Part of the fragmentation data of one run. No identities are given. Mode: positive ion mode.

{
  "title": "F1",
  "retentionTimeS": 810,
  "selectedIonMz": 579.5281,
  "masses": [415.2776, 579.5330],
  "heights": [1, 100]
}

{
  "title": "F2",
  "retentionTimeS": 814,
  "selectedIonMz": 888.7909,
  "masses": [575.4947, 577.5177, 587.4963, 589.5182, 591.5312, 601.5172, 603.5306, 615.5224, 828.6966, 871.7435, 871.7861, 888.7957],
  "heights": [3, 1, 1, 28, 13, 13, 8, 2, 1, 3, 2, 100]
}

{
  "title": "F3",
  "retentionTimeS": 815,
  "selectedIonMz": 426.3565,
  "masses": [88.1143, 100.1173, 102.1317, 143.1121, 221.0086, 253.1044, 288.9344, 304.9592, 305.9510, 339.2389, 343.2397, 355.1794, 365.9976, 366.2177, 385.1720, 409.1327, 409.1755, 426.3512],
  "heights": [100, 15, 20, 6, 6, 6, 24, 14, 7, 22, 7, 8, 5, 8, 8, 5, 5, 52]
}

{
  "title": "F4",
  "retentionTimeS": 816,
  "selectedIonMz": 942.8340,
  "masses": [59.0641, 88.1127, 601.5203, 603.5502, 799.6573, 842.6243, 855.7240, 857.6656, 857.7350, 857.7720, 864.5907, 882.5828, 882.7065, 882.7543, 884.7715, 925.5891, 925.8360, 942.8387],
  "heights": [2, 6, 2, 1, 1, 1, 1, 1, 4, 5, 1, 3, 1, 11, 6, 1, 1, 100]
}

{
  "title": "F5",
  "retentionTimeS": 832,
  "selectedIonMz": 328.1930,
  "masses": [73.0313, 88.1136, 89.0614, 98.9856, 133.0873, 153.0684, 174.9946, 175.9924, 177.1108, 216.0341, 223.9427, 283.1752, 311.1715, 328.1967],
  "heights": [11, 4, 12, 22, 13, 5, 7, 7, 5, 3, 4, 86, 71, 100]
}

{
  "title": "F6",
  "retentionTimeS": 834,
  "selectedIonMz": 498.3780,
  "masses": [88.1138, 102.1322, 316.9076, 344.9303, 344.9387, 372.9707, 413.2658, 463.1154, 498.3814],
  "heights": [28, 7, 7, 4, 6, 45, 65, 12, 100]
}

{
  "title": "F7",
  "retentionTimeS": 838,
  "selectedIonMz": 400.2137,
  "masses": [73.0292, 88.1139, 121.0635, 133.0854, 165.0951, 177.1113, 227.0245, 271.1541, 327.2014, 339.9675, 355.1952, 383.2794, 400.2195],
  "heights": [3, 41, 7, 6, 4, 5, 4, 59, 11, 13, 6, 75, 100]
}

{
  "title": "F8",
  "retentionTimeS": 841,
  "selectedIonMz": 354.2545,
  "masses": [57.0737, 59.0532, 87.0483, 88.1141, 102.1287, 107.9660, 117.0163, 164.1078, 186.9994, 207.1020, 225.1193, 252.1747, 253.1618, 269.0033, 319.2290, 337.2267, 354.2572],
  "heights": [4, 1, 1, 45, 3, 5, 3, 2, 2, 10, 2, 3, 2, 6, 5, 7, 100]
}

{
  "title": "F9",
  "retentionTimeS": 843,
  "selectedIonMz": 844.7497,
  "masses": [351.1336, 545.4530, 547.4698, 549.4872, 571.4679, 573.4852, 589.4012, 599.4999, 601.5134, 645.4633, 659.5914, 809.7075, 827.7056],
  "heights": [4, 30, 100, 23, 13, 60, 3, 48, 17, 4, 4, 5, 44]
}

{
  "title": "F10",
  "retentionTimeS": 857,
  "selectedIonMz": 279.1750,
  "masses": [98.9765, 149.0235, 158.9967, 159.0328, 201.0466, 205.0874, 219.0542, 219.0902],
  "heights": [100, 27, 47, 70, 20, 3, 23, 21]
}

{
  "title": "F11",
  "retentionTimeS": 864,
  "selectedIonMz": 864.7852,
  "masses": [563.4947, 563.5137, 564.5152, 565.5207, 567.5623, 576.5112, 577.5093, 578.5073, 578.5243, 590.5244, 591.5319, 603.5302, 604.5310, 605.5297, 605.5656, 743.4565, 782.5887, 864.7876],
  "heights": [3, 7, 4, 17, 3, 2, 11, 2, 2, 7, 16, 3, 2, 3, 4, 2, 3, 100]
}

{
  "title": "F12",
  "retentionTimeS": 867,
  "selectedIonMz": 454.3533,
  "masses": [88.1133, 237.0141, 262.9812, 263.0185, 301.1423, 394.1642, 413.2655, 454.3503],
  "heights": [12, 5, 4, 8, 7, 3, 100, 23]
}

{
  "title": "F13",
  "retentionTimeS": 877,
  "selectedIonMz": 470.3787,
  "masses": [88.1137, 102.1285, 385.1779, 470.3842],
  "heights": [27, 3, 13, 100]
}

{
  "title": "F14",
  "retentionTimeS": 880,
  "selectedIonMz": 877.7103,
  "masses": [575.4998, 576.5048, 577.5176, 578.5215, 579.5284, 580.5342, 603.5324, 604.5373, 860.7777, 877.7227],
  "heights": [3, 5, 36, 57, 3, 2, 21, 36, 2, 100]
}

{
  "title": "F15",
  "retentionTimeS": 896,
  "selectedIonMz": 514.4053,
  "masses": [88.1141, 116.1454, 132.1345, 133.0845, 329.2054, 413.2589, 413.2725, 427.1218, 429.2480, 454.0725, 455.2146, 514.4130],
  "heights": [36, 3, 4, 1, 3, 23, 4, 1, 4, 1, 5, 100]
}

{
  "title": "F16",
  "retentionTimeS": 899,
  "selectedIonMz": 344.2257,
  "masses": [98.9851, 152.0640, 153.0758, 174.9923, 215.0244, 233.0343, 250.9997, 251.0468, 327.0074, 327.0793, 327.2031, 344.2251],
  "heights": [35, 6, 5, 28, 7, 3, 32, 5, 66, 100, 17, 14]
}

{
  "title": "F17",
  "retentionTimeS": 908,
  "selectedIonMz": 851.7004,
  "masses": [549.4871, 550.4908, 551.4971, 552.5035, 571.4670, 577.5165, 578.5214, 579.5334, 597.4807, 605.5438, 606.5386, 851.7084],
  "heights": [2, 2, 7, 9, 1, 11, 19, 1, 1, 1, 1, 100]
}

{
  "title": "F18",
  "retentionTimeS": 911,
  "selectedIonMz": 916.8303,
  "masses": [59.0643, 88.1117, 601.5142, 603.5263, 617.5378, 617.5635, 619.5623, 821.4679, 881.5508, 916.8170],
  "heights": [2, 2, 2, 4, 4, 1, 1, 3, 1, 100]
}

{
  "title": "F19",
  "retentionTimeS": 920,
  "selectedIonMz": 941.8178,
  "masses": [59.0637, 88.1122, 627.5268, 828.7240, 854.7234, 856.7410, 856.7880, 881.5727, 881.6067, 881.7536, 883.7581, 897.8361, 941.8266],
  "heights": [4, 1, 1, 1, 1, 22, 1, 5, 1, 13, 7, 1, 100]
}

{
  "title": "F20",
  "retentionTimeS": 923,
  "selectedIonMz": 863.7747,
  "masses": [59.0616, 563.5019, 564.5046, 566.5196, 575.4932, 576.5063, 577.5163, 578.5231, 589.4951, 589.5215, 590.5185, 592.5340, 603.5241, 604.5345, 803.4895, 863.7785],
  "heights": [1, 5, 13, 1, 2, 3, 3, 4, 1, 2, 5, 2, 2, 4, 1, 100]
}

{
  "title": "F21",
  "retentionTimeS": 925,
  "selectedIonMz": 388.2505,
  "masses": [88.1154, 133.0838, 147.0725, 148.0305, 286.9198, 291.9832, 302.9673, 303.0305, 309.9025, 327.8990, 327.9608, 327.9955, 328.0881, 370.9229, 371.0969, 371.2303, 371.3119, 371.3457],
  "heights": [28, 9, 13, 9, 13, 14, 13, 10, 11, 11, 37, 23, 22, 12, 12, 100, 45, 9]
}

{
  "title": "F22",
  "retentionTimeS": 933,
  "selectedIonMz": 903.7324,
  "masses": [601.5156, 602.5208, 603.5309, 604.5363, 605.5446, 606.5532, 886.7866, 903.7429],
  "heights": [4, 6, 30, 48, 3, 5, 3, 100]
}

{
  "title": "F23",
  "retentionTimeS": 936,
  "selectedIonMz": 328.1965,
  "masses": [73.0305, 88.1132, 89.0611, 98.9843, 133.0849, 174.9905, 177.1086, 216.0310, 223.9422, 252.0040, 283.1751, 311.1707, 328.1988],
  "heights": [11, 4, 13, 20, 8, 6, 9, 3, 3, 7, 52, 60, 100]
}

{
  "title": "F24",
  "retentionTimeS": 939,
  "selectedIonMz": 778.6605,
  "masses": [116.1438, 193.0151, 221.0478, 237.0473, 461.2938, 473.3320, 725.6102, 743.6202, 761.6340, 778.6493],
  "heights": [10, 3, 16, 3, 4, 29, 9, 88, 11, 100]
}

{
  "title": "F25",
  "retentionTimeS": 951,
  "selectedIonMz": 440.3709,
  "masses": [88.1130, 102.1290, 180.9791, 198.9960, 256.9704, 259.9377, 319.9995, 353.2178, 380.0539, 380.1238, 423.2463, 440.3683],
  "heights": [56, 51, 12, 12, 31, 100, 26, 5, 31, 11, 12, 39]
}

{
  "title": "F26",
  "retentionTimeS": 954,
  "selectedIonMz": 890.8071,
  "masses": [59.0635, 88.1128, 577.5129, 589.5206, 590.5245, 591.5320, 603.5338, 604.5375, 605.5513, 617.5443, 890.8084],
  "heights": [1, 1, 3, 3, 3, 27, 14, 2, 2, 3, 100]
}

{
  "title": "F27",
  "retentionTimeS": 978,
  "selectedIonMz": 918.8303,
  "masses": [59.0627, 88.1139, 603.5259, 619.5227, 619.5574, 619.5912, 883.5497, 918.8354],
  "heights": [1, 4, 2, 1, 3, 1, 1, 100]
}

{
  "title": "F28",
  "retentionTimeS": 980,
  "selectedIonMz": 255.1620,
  "masses": [74.9337, 98.9753, 104.9939, 134.9896, 159.0317, 213.1174, 255.1634],
  "heights": [81, 43, 73, 100, 18, 21, 46]
}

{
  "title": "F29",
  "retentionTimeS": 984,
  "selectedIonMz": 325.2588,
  "masses": [59.0653, 88.1144, 204.9886, 223.1117, 238.1593, 242.1817, 264.9468, 264.9858, 265.0031, 283.1428, 325.2556],
  "heights": [9, 76, 6, 9, 24, 21, 10, 17, 46, 13, 100]
}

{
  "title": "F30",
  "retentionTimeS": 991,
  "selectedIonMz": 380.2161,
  "masses": [98.9735, 102.1290, 213.9585, 259.9407, 279.0931, 285.9501, 294.9776, 301.8727, 316.9030, 317.9474, 319.8795, 319.9029, 319.9248, 319.9585, 320.0017, 335.1660, 363.3102, 380.2108],
  "heights": [14, 71, 15, 100, 56, 21, 15, 13, 23, 17, 26, 13, 22, 25, 32, 14, 17, 100]
}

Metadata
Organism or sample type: Homo sapiens
Study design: Study of how chronic exercise training and an acute exercise session affect metabolic risk factors and adipose tissue in overweight adults. Adipose tissue was sampled before and one hour after a 1 h exercise session. Pooled plasma, lipid standards and experiment pools serve as controls.
Sample: method: QTOF positive mode; material: subcutaneous adipose tissue; treatment: one hour after acute exercise
Project: Metabolomics Workbench ST000777 - GNPS - Metabolic Adaptations to Chronic and Acute Exercise in Overweight Adults (ATX-Study) preliminary data
Keywords: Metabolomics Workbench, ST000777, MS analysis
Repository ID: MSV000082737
